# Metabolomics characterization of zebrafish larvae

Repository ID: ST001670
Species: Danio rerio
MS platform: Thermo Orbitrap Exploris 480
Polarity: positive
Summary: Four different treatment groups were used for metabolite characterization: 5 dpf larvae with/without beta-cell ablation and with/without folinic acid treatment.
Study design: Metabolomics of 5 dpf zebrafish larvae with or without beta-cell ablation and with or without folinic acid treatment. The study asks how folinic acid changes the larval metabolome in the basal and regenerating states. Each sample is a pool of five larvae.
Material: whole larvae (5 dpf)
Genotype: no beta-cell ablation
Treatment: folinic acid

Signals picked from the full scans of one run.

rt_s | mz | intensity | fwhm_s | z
117 | 373.215 | 1.5e5 | 5 | 1
117 | 420.278 | 1.1e5 | 7 | 1
118 | 336.221 | 5.5e5 | 6 | 1
118 | 378.172 | 1.2e5 | 6 | -
118 | 524.305 | 8.3e4 | 6 | 1
118 | 332.189 | 7.6e5 | 6 | 1
118 | 322.205 | 5.6e5 | 6 | 1
118 | 224.092 | 2.8e5 | 6 | 1
118 | 406.262 | 1.9e5 | 8 | 1
118 | 867.517 | 1.6e5 | 8 | 1
118 | 318.173 | 1.6e5 | 6 | 1
118 | 849.506 | 1.3e5 | 8 | 1
118 | 788.667 | 1.0e5 | 5 | -
118 | 368.153 | 9.5e4 | 5 | -
119 | 330.173 | 7.6e5 | 6 | 1
119 | 308.189 | 6.7e5 | 6 | 1
119 | 788.575 | 2.7e5 | 10 | 1
119 | 434.236 | 2.6e5 | 6 | 1
119 | 492.311 | 2.4e5 | 6 | 1
119 | 392.247 | 1.9e5 | 8 | -
119 | 328.157 | 1.9e5 | 6 | 1
119 | 814.588 | 1.6e5 | 9 | 1
119 | 344.153 | 1.2e5 | 6 | -
119 | 271.119 | 1.1e5 | 6 | -
119 | 460.237 | 1.0e5 | 5 | -
119 | 428.246 | 1.0e5 | 8 | -
119 | 342.137 | 1.0e5 | 5 | -
119 | 454.262 | 8.9e4 | 6 | -
119 | 342.191 | 8.0e4 | 6 | -
120 | 306.173 | 6.2e5 | 5 | 1
120 | 351.076 | 4.1e5 | 6 | 1
120 | 456.242 | 3.7e5 | 5 | 1
120 | 426.231 | 2.6e5 | 8 | 1
120 | 454.226 | 1.5e5 | 11 | 1
121 | 378.231 | 2.8e5 | 9 | 1
121 | 408.221 | 2.5e5 | 8 | 1
121 | 304.158 | 2.2e5 | 6 | 1
121 | 401.342 | 1.3e5 | 9 | 1
121 | 363.159 | 9.5e4 | 6 | -
121 | 408.278 | 8.3e4 | 6 | -
121 | 282.137 | 3.7e5 | 6 | 1
121 | 165.091 | 2.7e5 | 8 | 1
121 | 381.170 | 1.4e5 | 6 | 1
121 | 400.215 | 1.3e5 | 8 | -
121 | 454.389 | 1.3e5 | 8 | 1
121 | 358.185 | 1.1e5 | 9 | 1
122 | 294.173 | 3.7e5 | 6 | 1
122 | 292.158 | 2.8e5 | 7 | 1
122 | 364.215 | 2.5e5 | 9 | 1
122 | 302.142 | 2.0e5 | 6 | 1
122 | 316.121 | 1.8e5 | 6 | 1
122 | 424.215 | 1.1e5 | 8 | 1
122 | 398.198 | 8.2e4 | 10 | -
123 | 376.216 | 2.3e5 | 9 | 1
123 | 462.174 | 1.9e5 | 7 | 1
123 | 376.252 | 1.6e5 | 6 | 1
123 | 428.210 | 1.2e5 | 6 | -
123 | 394.262 | 9.6e4 | 6 | -
123 | 318.137 | 2.4e5 | 6 | 1
123 | 330.246 | 2.2e5 | 7 | 1
123 | 788.656 | 1.0e5 | 8 | -
123 | 233.190 | 9.9e4 | 5 | -
123 | 372.184 | 9.8e4 | 14 | 1
123 | 290.142 | 9.8e4 | 7 | -
123 | 747.573 | 9.6e4 | 74 | -
123 | 232.027 | 7.8e4 | 6 | -
124 | 172.072 | 4.8e5 | 6 | 1
124 | 278.142 | 3.5e5 | 7 | 1
124 | 449.149 | 2.7e5 | 6 | 1
124 | 380.247 | 2.0e5 | 6 | 1
124 | 344.243 | 1.5e5 | 6 | 1
124 | 274.011 | 1.3e5 | 7 | -
124 | 314.106 | 1.1e5 | 6 | -
124 | 266.026 | 8.3e4 | 6 | -
125 | 276.126 | 4.3e5 | 6 | 1
125 | 249.000 | 3.6e5 | 6 | -
125 | 466.176 | 3.5e5 | 6 | 1
125 | 280.158 | 2.7e5 | 8 | 1
125 | 348.184 | 2.4e5 | 11 | 1
125 | 354.173 | 1.9e5 | 14 | 1
125 | 304.121 | 1.6e5 | 6 | -
125 | 376.143 | 1.2e5 | 7 | 1
125 | 446.179 | 8.8e4 | 8 | 1
125 | 169.043 | 8.8e4 | 6 | -
125 | 383.331 | 2.4e5 | 6 | 1
125 | 388.143 | 1.8e5 | 6 | 1
125 | 374.127 | 1.1e5 | 5 | -
126 | 436.379 | 5.6e5 | 6 | 1
126 | 346.168 | 3.3e5 | 7 | 1
126 | 374.200 | 2.2e5 | 8 | 1
126 | 444.242 | 1.9e5 | 8 | 1
126 | 402.158 | 1.8e5 | 6 | 1
126 | 470.257 | 1.2e5 | 9 | 1
126 | 415.321 | 1.1e5 | 7 | 1
126 | 225.091 | 8.6e4 | 6 | -
127 | 451.165 | 4.3e5 | 6 | 1
127 | 548.325 | 2.2e5 | 10 | 1
127 | 253.086 | 1.7e5 | 6 | -
127 | 366.231 | 1.7e5 | 7 | -
127 | 362.200 | 1.5e5 | 10 | 1
127 | 266.142 | 1.3e5 | 7 | -
127 | 334.169 | 1.2e5 | 6 | -
127 | 468.192 | 1.0e5 | 6 | -
127 | 430.262 | 9.2e4 | 6 | -
128 | 264.126 | 1.9e5 | 8 | 1
128 | 322.168 | 4.2e5 | 6 | 1
128 | 476.231 | 1.7e5 | 7 | 1
129 | 350.200 | 4.3e5 | 12 | 1
129 | 352.215 | 2.3e5 | 8 | 1
129 | 330.137 | 1.7e5 | 7 | -
129 | 252.126 | 1.3e5 | 6 | -
129 | 274.184 | 9.0e4 | 6 | -
130 | 392.186 | 2.2e5 | 8 | 1
130 | 253.122 | 9.9e4 | 5 | -
130 | 386.163 | 5.6e5 | 6 | 1
130 | 320.153 | 4.0e5 | 6 | 1
130 | 284.122 | 2.5e5 | 10 | -
130 | 250.111 | 2.4e5 | 7 | -
130 | 312.217 | 2.0e5 | 6 | 1
130 | 323.143 | 9.7e4 | 6 | 1
130 | 370.145 | 8.6e4 | 6 | -
131 | 359.164 | 7.0e5 | 6 | 1
131 | 430.380 | 4.6e5 | 6 | 1
131 | 260.168 | 3.8e5 | 7 | 1
131 | 429.373 | 3.4e5 | 6 | -
131 | 610.432 | 1.2e5 | 8 | 1
131 | 381.146 | 1.1e5 | 5 | -
131 | 340.194 | 8.8e4 | 6 | -
131 | 606.413 | 8.1e4 | 5 | 1
131 | 426.195 | 8.1e4 | 6 | -
132 | 306.173 | 4.9e5 | 6 | 1
132 | 624.447 | 3.5e5 | 7 | 1
132 | 341.154 | 2.5e5 | 6 | -
132 | 499.353 | 2.2e5 | 5 | 1
132 | 303.136 | 9.1e4 | 6 | -
132 | 336.184 | 3.2e5 | 7 | -
132 | 385.274 | 3.0e5 | 7 | -
132 | 318.173 | 2.0e5 | 7 | -
132 | 338.200 | 1.9e5 | 8 | -
132 | 272.222 | 1.8e5 | 10 | -
132 | 335.220 | 1.8e5 | 6 | -
132 | 327.217 | 1.5e5 | 17 | -
132 | 596.416 | 1.3e5 | 5 | -
132 | 414.285 | 1.0e5 | 7 | -
132 | 372.274 | 1.0e5 | 14 | -
132 | 314.242 | 9.7e4 | 5 | -
132 | 360.274 | 9.6e4 | 8 | -
132 | 236.165 | 9.5e4 | 5 | -
132 | 271.227 | 9.1e4 | 5 | -
133 | 367.284 | 5.8e5 | 12 | 1
133 | 299.162 | 1.2e5 | 5 | -
133 | 349.199 | 8.7e4 | 5 | -
134 | 349.274 | 1.2e5 | 10 | -
134 | 358.295 | 1.2e5 | 7 | -
134 | 372.148 | 1.1e5 | 5 | -
134 | 810.598 | 7.7e4 | 11 | -
135 | 309.206 | 6.7e5 | 11 | 1
135 | 326.196 | 6.4e5 | 5 | 1
135 | 407.302 | 5.4e5 | 6 | 1
135 | 313.238 | 5.0e5 | 10 | -
135 | 564.321 | 2.8e5 | 5 | 1
135 | 398.241 | 2.1e5 | 5 | -
135 | 812.544 | 1.2e5 | 10 | -
135 | 344.280 | 1.0e5 | 6 | -
135 | 296.153 | 1.0e5 | 5 | -
135 | 786.529 | 9.9e4 | 8 | 1
135 | 538.244 | 9.3e4 | 5 | -
135 | 387.139 | 5.8e5 | 7 | 1
135 | 539.277 | 4.3e5 | 4 | 1
135 | 328.212 | 3.8e5 | 11 | 1
135 | 329.153 | 3.3e5 | 7 | 1
135 | 281.211 | 2.5e5 | 10 | -
135 | 193.101 | 1.6e5 | 7 | -
135 | 473.338 | 1.3e5 | 4 | -
135 | 458.311 | 1.3e5 | 5 | -
135 | 328.248 | 1.2e5 | 10 | -
135 | 209.096 | 1.2e5 | 5 | -
135 | 392.255 | 1.2e5 | 7 | -
135 | 342.153 | 1.1e5 | 14 | -
135 | 449.349 | 1.1e5 | 6 | -
135 | 250.119 | 9.6e4 | 5 | -
135 | 404.100 | 9.5e4 | 6 | -
135 | 621.400 | 7.6e4 | 6 | -
136 | 506.192 | 7.2e5 | 7 | 1
136 | 227.154 | 6.9e5 | 7 | -
136 | 555.297 | 6.1e5 | 6 | 1
136 | 497.294 | 6.0e5 | 5 | 1
136 | 475.339 | 4.5e5 | 7 | 1
136 | 342.227 | 4.4e5 | 7 | 1
136 | 283.190 | 3.3e5 | 8 | -
136 | 317.211 | 2.9e5 | 6 | -
136 | 406.205 | 2.3e5 | 7 | 1
136 | 574.314 | 2.3e5 | 7 | 1
136 | 358.223 | 2.1e5 | 8 | -
136 | 751.511 | 2.1e5 | 5 | 1
136 | 237.112 | 1.9e5 | 7 | -
136 | 300.217 | 1.8e5 | 8 | -
136 | 381.315 | 1.6e5 | 5 | -
136 | 532.330 | 1.1e5 | 5 | -
136 | 324.184 | 1.1e5 | 12 | -
